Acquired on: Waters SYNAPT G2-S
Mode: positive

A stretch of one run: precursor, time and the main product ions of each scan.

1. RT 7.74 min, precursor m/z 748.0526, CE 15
110.0698 = 90%
137.8302 = 100%
168.0833 = 70%
221.1276 = 46%
277.1251 = 46%
283.1370 = 46%
288.1237 = 48%
316.1859 = 84%
429.2124 = 42%
453.2098 = 46%
463.3276 = 52%
482.1223 = 46%
487.2277 = 48%
569.2864 = 78%
575.7265 = 60%
577.8417 = 66%
587.0541 = 68%
593.3054 = 68%
595.1969 = 48%
598.6370 = 80%
606.2958 = 48%
606.3229 = 56%
627.3404 = 80%
629.4620 = 72%
649.1424 = 60%
680.8308 = 58%
684.9429 = 62%
688.3519 = 96%

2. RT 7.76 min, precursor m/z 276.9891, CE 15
56.9667 = 17%
70.0801 = 38%
77.8985 = 100%
78.0522 = 22%
87.9337 = 31%
88.0222 = 86%
89.0182 = 16%
95.0200 = 25%
104.0689 = 16%
107.0472 = 33%
111.9170 = 66%
119.9023 = 36%
138.0536 = 31%
165.9659 = 16%
173.0482 = 22%
178.7960 = 16%
179.8596 = 35%
191.8925 = 18%
192.9092 = 65%
196.0738 = 14%
199.7883 = 15%
201.0443 = 65%
201.0506 = 27%
218.7804 = 18%
226.8662 = 16%
236.8300 = 19%
244.9768 = 19%
266.7331 = 17%

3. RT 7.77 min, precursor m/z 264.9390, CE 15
52.0748 = 18%
55.9686 = 21%
91.0550 = 30%
108.0052 = 30%
137.9807 = 29%
145.0799 = 17%
156.8902 = 81%
161.9780 = 35%
165.9379 = 61%
167.9319 = 30%
169.9282 = 17%
172.0545 = 16%
173.9717 = 16%
180.0807 = 19%
191.9424 = 35%
193.9371 = 22%
199.2390 = 20%
206.0960 = 26%
208.0900 = 19%
208.8535 = 93%
209.0811 = 17%
209.8733 = 21%
216.0785 = 26%
223.9151 = 100%
224.9184 = 35%
225.9069 = 76%
225.9125 = 69%
242.2683 = 26%

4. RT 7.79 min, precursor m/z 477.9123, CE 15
140.0677 = 5%
163.0122 = 6%
181.0634 = 10%
184.1062 = 5%
196.8491 = 6%
204.9795 = 8%
211.9094 = 8%
240.8410 = 4%
251.8352 = 100%
265.0154 = 10%
271.1475 = 5%
288.8813 = 4%
291.1470 = 4%
306.7679 = 7%
307.1507 = 5%
315.7283 = 6%
343.4118 = 4%
347.7742 = 7%
356.7414 = 7%
375.8201 = 5%
380.7231 = 5%
382.7347 = 5%
382.8598 = 7%
394.7763 = 5%
419.2589 = 10%
464.2358 = 5%

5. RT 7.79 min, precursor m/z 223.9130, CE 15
74.0971 = 71%
97.9441 = 67%
121.0333 = 65%
134.0979 = 100%
135.0999 = 34%
140.9108 = 31%
166.9828 = 35%
172.1136 = 31%
181.1014 = 31%
192.9801 = 61%

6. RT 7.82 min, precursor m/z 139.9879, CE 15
50.9509 = 28%
53.0771 = 45%
55.9094 = 9%
60.0667 = 5%
61.9339 = 6%
61.9683 = 9%
67.0724 = 14%
80.1085 = 11%
82.8908 = 6%
85.9765 = 7%
90.0861 = 7%
91.9310 = 7%
94.8925 = 5%
96.9623 = 8%
98.9614 = 25%
99.8887 = 6%
100.0315 = 5%
106.0271 = 5%
106.0340 = 9%
108.0997 = 11%
108.9411 = 21%
113.0069 = 6%
119.1163 = 6%
119.1568 = 15%
123.9991 = 100%
130.0486 = 6%
134.8384 = 6%
137.8645 = 9%

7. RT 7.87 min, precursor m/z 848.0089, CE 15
86.0970 = 70%
102.0554 = 47%
173.8157 = 47%
226.1143 = 55%
231.1245 = 53%
234.1394 = 44%
240.1031 = 56%
288.1474 = 95%
319.1658 = 48%
360.6632 = 52%
392.6836 = 52%
398.2367 = 55%
484.5682 = 96%
485.2778 = 44%
489.3024 = 48%
539.1721 = 47%
598.4978 = 82%
600.4980 = 53%
604.9513 = 59%
619.6719 = 64%
646.3362 = 100%
688.3541 = 58%
716.8210 = 45%
769.4259 = 44%
769.7491 = 47%
783.3750 = 73%
787.4218 = 48%
815.9484 = 66%

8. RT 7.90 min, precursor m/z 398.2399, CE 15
398.2401 = 100%

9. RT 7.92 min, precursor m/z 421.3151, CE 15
293.1822 = 6%
376.2580 = 100%
377.2619 = 32%

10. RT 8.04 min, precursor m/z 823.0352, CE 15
62.0573 = 14%
81.9567 = 17%
178.9950 = 12%
180.0727 = 12%
215.7629 = 21%
325.0322 = 13%
360.1135 = 25%
423.4110 = 13%
436.9075 = 13%
528.9377 = 18%
530.4730 = 11%
556.2930 = 15%
568.7579 = 15%
575.3446 = 12%
579.7003 = 11%
606.1766 = 13%
671.3497 = 33%
740.0151 = 13%
745.3990 = 31%
773.0316 = 12%
787.2560 = 23%
789.8830 = 16%
791.8493 = 100%
804.1875 = 15%
804.4023 = 43%
812.8010 = 35%
819.9172 = 18%
820.8123 = 13%

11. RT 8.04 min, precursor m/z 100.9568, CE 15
59.1432 = 72%
98.8112 = 100%

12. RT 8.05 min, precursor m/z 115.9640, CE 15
86.9149 = 100%

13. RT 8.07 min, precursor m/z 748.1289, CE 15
72.0818 = 46%
75.0541 = 36%
120.0790 = 55%
120.0847 = 86%
120.9879 = 42%
157.0649 = 39%
171.1041 = 38%
187.0663 = 54%
228.1082 = 38%
252.7341 = 58%
271.9847 = 39%
276.1420 = 57%
481.7123 = 72%
492.2575 = 38%
527.7842 = 68%
559.1457 = 51%
566.2452 = 49%
571.8004 = 51%
582.3105 = 42%
588.2960 = 42%
588.8273 = 36%
603.2859 = 46%
603.4444 = 41%
615.8203 = 59%
628.3573 = 41%
670.4699 = 36%
724.8398 = 100%
745.7103 = 58%

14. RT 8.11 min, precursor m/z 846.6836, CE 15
86.0295 = 25%
194.0810 = 38%
217.0804 = 54%
350.7979 = 26%
403.2347 = 26%
421.1817 = 42%
421.7383 = 27%
424.2146 = 30%
429.2000 = 24%
509.2684 = 24%
555.3227 = 33%
592.3039 = 42%
657.7983 = 38%
662.5866 = 28%
692.9529 = 26%
714.5009 = 25%
758.3564 = 24%
766.0035 = 43%
774.0475 = 24%
780.4140 = 25%
800.7542 = 29%
812.1028 = 27%
823.2661 = 82%
824.9292 = 52%
826.4135 = 40%
838.5953 = 25%
843.5903 = 100%
844.4216 = 77%

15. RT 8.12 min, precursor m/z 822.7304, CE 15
227.0672 = 5%
259.0948 = 100%
333.3044 = 8%
450.2570 = 7%
477.2446 = 7%
486.2695 = 13%
549.9576 = 5%
574.0170 = 7%
603.2912 = 6%
608.6443 = 11%
620.9951 = 6%
624.0208 = 7%
634.8500 = 7%
645.9722 = 15%
654.8245 = 6%
660.9787 = 9%
681.0190 = 8%
709.0395 = 8%
717.3355 = 8%
767.8765 = 8%
770.0189 = 16%
778.8238 = 10%
786.8679 = 9%
787.6243 = 7%
807.4214 = 17%
816.6964 = 16%
817.4532 = 6%
818.7724 = 8%

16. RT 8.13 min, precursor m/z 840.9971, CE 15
84.0446 = 77%
91.0532 = 30%
120.0843 = 31%
121.0274 = 31%
129.1043 = 30%
156.9235 = 40%
173.0933 = 30%
242.8383 = 29%
378.1774 = 39%
439.2276 = 60%
444.1813 = 38%
470.7853 = 32%
478.3231 = 52%
527.2238 = 56%
546.2092 = 48%
564.6235 = 27%
578.2408 = 30%
585.9161 = 32%
612.7006 = 32%
623.3496 = 45%
691.7239 = 60%
699.5388 = 29%
721.8723 = 48%
759.6792 = 29%
783.5328 = 29%
810.2258 = 100%
821.9252 = 64%
828.9915 = 56%

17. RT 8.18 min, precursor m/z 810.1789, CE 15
86.0982 = 10%
108.0002 = 9%
120.0840 = 7%
142.0353 = 5%
166.9127 = 4%
184.0729 = 100%
268.0844 = 8%
312.1085 = 6%
323.1928 = 6%
357.2152 = 8%
472.7629 = 9%
520.2278 = 7%
526.3185 = 6%
564.6756 = 7%
583.2652 = 5%
587.7888 = 10%
604.5264 = 4%
615.2399 = 4%
627.3444 = 5%
627.5295 = 7%
647.8063 = 5%
689.7443 = 4%
745.3568 = 6%
751.0797 = 9%
751.5793 = 7%
765.5353 = 5%
791.0891 = 14%
795.6795 = 4%

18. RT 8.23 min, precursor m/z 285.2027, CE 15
55.9287 = 18%
56.9873 = 100%
79.0456 = 16%
86.0296 = 18%
94.9840 = 32%
109.0185 = 20%
111.0383 = 27%
116.1485 = 55%
117.1482 = 13%
121.9639 = 27%
122.8553 = 20%
146.8748 = 25%
162.9157 = 14%
163.1260 = 14%
167.9913 = 14%
168.1407 = 15%
183.1645 = 22%
192.1358 = 48%
211.8217 = 14%
224.0383 = 26%
234.2093 = 13%
247.1900 = 15%
257.0200 = 15%
261.8260 = 21%
272.8552 = 18%
277.8268 = 15%
281.0043 = 14%
285.2000 = 16%

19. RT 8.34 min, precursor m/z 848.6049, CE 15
87.8907 = 69%
110.0730 = 44%
140.0698 = 42%
152.1055 = 36%
288.1611 = 50%
341.1435 = 40%
365.1625 = 81%
383.1234 = 38%
401.7059 = 41%
411.2032 = 59%
418.1816 = 37%
450.8458 = 60%
478.2401 = 37%
484.5866 = 71%
550.5286 = 46%
570.2957 = 37%
591.2697 = 100%
593.8282 = 59%
613.0923 = 60%
638.3016 = 46%
690.9169 = 40%
692.6506 = 40%
722.5502 = 53%
723.4699 = 55%
759.8128 = 64%
782.5539 = 97%
783.5709 = 56%
818.4092 = 38%

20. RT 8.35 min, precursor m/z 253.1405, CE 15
88.9344 = 20%
88.9395 = 51%
108.9080 = 37%
116.9341 = 25%
116.9693 = 23%
124.0018 = 26%
128.9529 = 29%
133.0891 = 40%
140.9833 = 29%
142.9091 = 42%
144.0808 = 28%
174.8615 = 100%
193.1125 = 26%
197.0613 = 49%
215.8878 = 32%
227.0637 = 65%
238.1182 = 29%

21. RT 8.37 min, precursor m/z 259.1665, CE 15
56.0521 = 44%
57.0715 = 53%
67.9468 = 54%
70.9836 = 46%
72.0544 = 100%
72.9223 = 93%
85.9465 = 57%
90.0257 = 96%
91.9225 = 59%
97.9392 = 51%
103.9449 = 80%
111.1396 = 53%
136.0111 = 70%
153.8660 = 63%
162.8330 = 50%
193.1561 = 41%
203.7619 = 54%
211.8331 = 47%
214.8298 = 46%
222.9290 = 41%
232.8435 = 49%
233.1538 = 43%
238.9594 = 46%
244.8110 = 74%
248.2414 = 60%
250.7762 = 41%
251.2890 = 41%
255.2171 = 56%

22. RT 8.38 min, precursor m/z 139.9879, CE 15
74.9972 = 43%
91.9273 = 43%
98.9614 = 100%
100.0057 = 46%

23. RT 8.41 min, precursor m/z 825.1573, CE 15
110.0698 = 19%
159.0923 = 14%
184.0753 = 17%
184.1976 = 15%
214.1124 = 100%
234.9158 = 28%
316.1758 = 20%
334.2431 = 14%
354.1752 = 14%
389.3167 = 17%
393.1382 = 20%
428.7389 = 19%
452.8806 = 22%
515.2643 = 29%
534.6343 = 17%
554.1254 = 18%
563.8135 = 22%
573.7260 = 18%
615.1801 = 13%
634.5414 = 20%
636.2877 = 30%
692.7436 = 20%
696.6463 = 15%
699.0177 = 21%
703.8325 = 17%
755.2170 = 18%
769.4700 = 15%
783.5148 = 17%

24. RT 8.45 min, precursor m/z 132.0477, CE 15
84.9444 = 33%
89.0022 = 100%
97.9538 = 27%
98.9640 = 77%
107.0621 = 37%
115.9641 = 64%
126.9601 = 31%

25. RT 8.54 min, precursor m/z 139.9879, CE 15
97.0769 = 38%
98.9622 = 100%
100.1087 = 34%
100.9823 = 40%

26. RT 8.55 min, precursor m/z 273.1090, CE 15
105.0714 = 33%
115.0921 = 27%
118.0766 = 43%
128.9536 = 33%
135.0900 = 29%
155.0839 = 45%
163.1086 = 37%
166.9856 = 59%
180.0803 = 67%
185.0210 = 39%
189.0813 = 29%
194.1020 = 100%
217.1017 = 47%

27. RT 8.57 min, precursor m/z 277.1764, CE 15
53.0237 = 75%
57.0273 = 36%
96.9903 = 20%
97.0868 = 24%
114.9545 = 35%
117.0641 = 25%
128.0577 = 24%
128.0641 = 49%
133.9137 = 28%
146.1725 = 21%
148.0932 = 36%
150.1388 = 30%
158.0743 = 45%
162.0143 = 27%
168.1428 = 35%
173.0567 = 39%
175.1333 = 33%
177.1690 = 25%
188.1484 = 23%
200.0877 = 30%
201.0481 = 100%
201.9067 = 23%
202.0467 = 53%
207.0845 = 40%
227.9734 = 37%
240.7729 = 26%
251.9420 = 28%
277.1734 = 31%

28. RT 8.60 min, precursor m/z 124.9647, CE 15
73.7480 = 100%

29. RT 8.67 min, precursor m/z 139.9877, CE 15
100.9591 = 100%
102.9531 = 99%

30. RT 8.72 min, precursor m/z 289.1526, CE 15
116.8770 = 7%
122.1484 = 9%
122.9801 = 100%
127.9964 = 9%
133.0852 = 10%
163.0588 = 6%
163.1118 = 10%
172.1662 = 4%
187.1461 = 7%
197.1291 = 4%
206.0754 = 4%
218.0039 = 4%
220.1961 = 10%
237.1805 = 5%
239.1316 = 7%
246.1313 = 4%
250.0419 = 4%
259.9487 = 9%
266.1603 = 9%

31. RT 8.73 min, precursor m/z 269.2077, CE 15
61.9018 = 100%
105.0714 = 18%
109.0795 = 24%
144.8406 = 37%
155.9093 = 15%
172.0944 = 24%
178.0761 = 15%
185.1296 = 26%
214.0839 = 24%
225.8697 = 16%
230.2356 = 16%
234.0221 = 15%
236.2373 = 28%
248.1049 = 18%
256.1082 = 20%
269.2046 = 22%

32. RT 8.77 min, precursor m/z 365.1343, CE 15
97.0432 = 30%
104.9454 = 24%
117.8813 = 22%
127.1399 = 22%
130.9425 = 28%
134.9960 = 21%
145.0148 = 21%
147.1226 = 31%
167.1598 = 32%
184.8992 = 31%
196.8430 = 24%
206.0038 = 53%
214.1230 = 30%
220.8236 = 30%
222.2189 = 24%
240.8717 = 38%
251.8900 = 22%
265.8587 = 27%
296.2141 = 21%
301.1056 = 24%
322.2699 = 28%
322.3952 = 23%
331.0786 = 24%
335.7477 = 27%
347.2373 = 22%
347.9214 = 22%
358.8618 = 31%
365.1322 = 100%

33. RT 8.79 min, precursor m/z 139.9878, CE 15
115.7886 = 100%

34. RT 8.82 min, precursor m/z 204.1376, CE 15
83.9372 = 12%
97.9548 = 38%
98.9608 = 100%
115.9648 = 21%
117.9609 = 12%
124.9616 = 46%
124.9654 = 96%
133.1027 = 20%
149.1079 = 15%
161.1081 = 20%
185.1302 = 28%
188.1108 = 21%
204.1359 = 16%

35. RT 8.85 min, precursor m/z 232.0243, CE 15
63.0195 = 7%
64.0310 = 5%
74.9904 = 7%
89.0022 = 10%
97.0622 = 8%
109.0109 = 15%
111.0071 = 6%
121.1643 = 7%
145.1043 = 5%
149.1681 = 5%
155.9716 = 5%
163.1453 = 6%
168.9807 = 5%
173.0931 = 7%
173.8197 = 6%
176.9314 = 6%
179.0454 = 10%
181.2108 = 6%
186.0361 = 12%
194.7677 = 5%
198.0389 = 6%
199.0468 = 18%
200.0455 = 10%
200.0505 = 7%
216.0838 = 5%
217.0019 = 7%
217.9911 = 11%
232.0245 = 100%

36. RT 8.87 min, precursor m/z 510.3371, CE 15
99.0262 = 14%
105.1434 = 16%
132.1415 = 14%
137.9800 = 8%
171.0638 = 12%
184.0740 = 10%
185.0092 = 14%
185.1133 = 11%
205.0665 = 7%
212.1130 = 14%
226.9548 = 11%
240.2306 = 8%
249.0746 = 10%
274.0232 = 26%
279.0796 = 10%
286.1492 = 11%
324.9829 = 8%
388.2484 = 8%
412.7274 = 9%
419.3087 = 10%
426.1024 = 9%
431.6822 = 8%
459.2817 = 9%
489.1150 = 19%
490.5714 = 16%
491.4523 = 8%
500.0458 = 11%
510.3381 = 100%

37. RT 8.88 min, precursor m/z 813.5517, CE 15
86.0964 = 13%
124.9994 = 6%
126.0556 = 5%
184.0731 = 100%
185.0755 = 9%
264.2688 = 6%
377.2214 = 5%
548.7085 = 4%
559.3459 = 10%
576.1085 = 5%
648.5794 = 4%
698.1497 = 6%
701.7010 = 4%
707.3107 = 6%
731.5693 = 13%
748.3077 = 4%
748.8085 = 5%
813.5494 = 67%

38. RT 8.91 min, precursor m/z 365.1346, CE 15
67.9815 = 5%
70.9684 = 3%
75.9110 = 3%
87.1225 = 5%
93.9138 = 3%
108.9080 = 3%
144.9566 = 5%
159.8639 = 3%
185.0420 = 3%
195.1449 = 3%
223.1321 = 3%
232.8512 = 6%
243.1022 = 5%
251.0515 = 4%
253.1593 = 4%
262.8081 = 4%
263.9512 = 3%
265.9208 = 3%
314.6886 = 3%
325.6950 = 3%
329.3550 = 4%
343.7096 = 3%
343.9218 = 4%
348.9987 = 3%
350.4008 = 4%
351.7521 = 3%
354.8456 = 3%
365.1329 = 100%

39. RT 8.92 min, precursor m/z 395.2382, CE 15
91.0556 = 9%
98.9844 = 8%
107.0829 = 5%
159.1159 = 16%
168.1199 = 100%
171.0266 = 5%
184.0724 = 7%
185.0776 = 4%
187.0302 = 5%
201.1668 = 4%
202.1620 = 6%
204.0983 = 7%
222.1298 = 5%
262.2549 = 6%
264.2155 = 4%
264.2655 = 10%
273.8323 = 4%
294.1245 = 6%
299.0120 = 4%
303.2285 = 4%
313.2281 = 5%
320.1805 = 8%
321.2352 = 5%
349.2330 = 15%
384.1614 = 7%
395.2399 = 20%

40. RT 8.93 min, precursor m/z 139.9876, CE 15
67.0135 = 100%
98.9589 = 85%
98.9634 = 55%
116.0566 = 100%

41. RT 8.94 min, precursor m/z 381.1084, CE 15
99.0228 = 100%
109.0984 = 85%
138.9847 = 48%
174.9822 = 61%
205.1212 = 55%
210.9169 = 55%
238.8884 = 42%
245.1563 = 48%
255.1871 = 52%
326.2153 = 42%
331.9083 = 48%
337.1065 = 64%
339.2737 = 45%
343.2193 = 70%
366.2699 = 70%

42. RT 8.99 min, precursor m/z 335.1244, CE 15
67.9190 = 20%
91.0562 = 32%
100.1172 = 23%
120.1538 = 26%
136.8759 = 19%
156.1900 = 21%
176.9993 = 39%
178.2294 = 19%
184.9900 = 22%
192.0154 = 30%
193.9686 = 21%
203.7632 = 29%
212.1005 = 21%
216.0969 = 25%
225.7825 = 19%
233.1779 = 26%
240.8871 = 23%
253.1371 = 23%
254.1395 = 22%
278.1910 = 20%
279.0754 = 19%
286.2146 = 19%
310.6885 = 19%
311.3744 = 24%
320.9926 = 21%
322.6920 = 24%
335.1195 = 94%
335.1273 = 100%

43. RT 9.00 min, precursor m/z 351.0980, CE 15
86.0965 = 38%
88.0943 = 33%
142.9354 = 46%
144.0822 = 67%
148.0903 = 40%
153.1343 = 74%
162.0224 = 42%
164.8726 = 63%
185.0123 = 46%
210.0912 = 74%
223.1472 = 60%
271.2693 = 35%
277.8151 = 100%
286.0225 = 49%
294.0304 = 47%
299.7191 = 67%
310.2132 = 77%
327.2296 = 53%

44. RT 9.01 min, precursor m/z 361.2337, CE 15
91.0531 = 100%
102.0725 = 36%
127.0182 = 49%
157.0985 = 32%
176.1196 = 32%
198.8811 = 71%
211.0583 = 85%
222.9820 = 37%
230.0067 = 53%
245.1890 = 59%
253.1162 = 42%
254.1046 = 34%
255.0182 = 32%
307.1174 = 53%
308.3602 = 24%
319.2333 = 63%
323.1928 = 51%
326.8433 = 39%
345.3501 = 61%
348.2709 = 24%
361.2380 = 60%

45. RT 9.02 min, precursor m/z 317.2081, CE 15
133.1028 = 40%
137.9758 = 29%
151.0050 = 40%
155.0083 = 81%
155.0163 = 37%
157.8627 = 29%
178.9654 = 40%
191.0101 = 27%
201.1235 = 77%
219.9914 = 27%
222.1035 = 31%
234.1359 = 100%
267.2133 = 29%

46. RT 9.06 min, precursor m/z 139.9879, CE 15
70.6932 = 100%
86.4051 = 61%
89.9004 = 4%
100.9561 = 4%

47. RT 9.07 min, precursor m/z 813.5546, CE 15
86.0965 = 4%
121.9655 = 5%
124.9983 = 8%
184.0737 = 100%
615.1342 = 4%
799.0138 = 6%
809.1669 = 10%
813.5532 = 46%

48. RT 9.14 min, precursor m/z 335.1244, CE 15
96.0038 = 56%
118.8730 = 37%
134.1727 = 100%
139.1170 = 100%
145.0991 = 66%
168.0655 = 37%
168.9860 = 37%
170.9976 = 73%
172.1219 = 39%
174.1307 = 56%
184.0341 = 66%
200.8643 = 46%
211.0887 = 56%
212.1201 = 68%
234.8120 = 34%
235.0434 = 46%
281.1906 = 37%
290.2456 = 51%

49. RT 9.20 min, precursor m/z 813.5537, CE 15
86.0967 = 10%
125.0000 = 20%
184.0714 = 86%
184.0764 = 56%
185.0752 = 7%
185.0803 = 9%
256.1169 = 4%
470.2899 = 6%
602.6157 = 4%
653.8951 = 4%
665.7878 = 5%
671.6351 = 7%
689.0559 = 4%
694.4186 = 4%
702.4417 = 9%
724.1396 = 6%
733.6636 = 5%
773.3310 = 4%
781.9792 = 4%
791.0833 = 13%
795.9185 = 6%
798.2708 = 9%
798.6018 = 6%
801.0526 = 4%
801.8190 = 4%
813.5552 = 100%

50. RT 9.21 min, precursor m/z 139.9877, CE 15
82.0386 = 100%

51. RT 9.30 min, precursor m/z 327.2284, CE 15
76.9325 = 6%
92.8575 = 4%
115.9645 = 8%
119.0650 = 7%
147.1144 = 4%
159.0815 = 5%
167.9964 = 6%
169.0533 = 4%
171.0789 = 5%
176.8607 = 7%
183.0821 = 5%
183.8364 = 4%
184.0682 = 6%
187.1136 = 17%
200.8637 = 4%
213.1394 = 4%
222.8645 = 3%
246.0092 = 6%
246.8818 = 6%
267.0996 = 3%
272.1487 = 3%
281.3262 = 20%
282.2762 = 8%
296.1357 = 4%
310.3080 = 6%
312.3161 = 5%
313.8494 = 7%
327.2305 = 100%
